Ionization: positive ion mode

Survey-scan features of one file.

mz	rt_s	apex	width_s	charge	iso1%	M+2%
184.079	644	1.5e1	3	-	-	-
113.017	645	2.3e1	10	-	-	-
143.959	645	2.9e1	4	-	-	-
128.953	646	4.8e1	17	-	-	-
200.998	646	2.0e1	5	-	-	-
145.953	647	1.8e1	5	-	-	-
182.979	647	4.6e1	3	-	-	-
115.967	647	4.1e1	10	-	-	-
243.887	647	1.7e1	3	-	-	-
476.275	648	1.7e1	4	-	-	-
186.958	649	5.6e1	4	-	-	-
111.520	649	3.4e1	33	-	-	-
115.964	649	3.2e1	17	-	-	-
169.983	650	1.6e1	5	-	-	-
184.988	651	3.3e1	7	-	-	-
111.979	651	2.1e1	3	-	-	-
100.510	652	4.0e1	8	-	-	-
241.887	652	3.9e1	13	-	-	-
184.984	652	3.9e1	22	-	-	-
186.961	652	5.2e1	6	-	-	-
159.965	652	1.8e1	4	-	-	-
154.989	653	4.1e1	7	-	-	-
201.009	653	3.1e1	3	-	-	-
112.517	654	2.1e1	17	-	-	-
353.270	654	1.6e1	4	-	-	-
241.883	654	5.2e1	5	-	-	-
100.010	654	1.7e1	11	-	-	-
139.988	655	5.1e1	20	-	-	-
153.981	655	1.5e1	3	-	-	-
143.957	656	2.7e1	7	-	-	-
330.126	658	5.7e1	4	-	-	-
169.979	658	1.7e1	8	-	-	-
353.147	659	4.4e1	5	-	-	-
349.146	659	4.3e1	3	-	-	-
279.074	659	2.8e1	3	-	-	-
186.580	659	1.9e1	6	-	-	-
644.373	659	1.7e1	3	-	-	-
259.205	659	4.8e1	4	-	-	-
135.118	659	2.6e1	4	-	-	-
1016.530	659	2.5e1	7	-	-	-
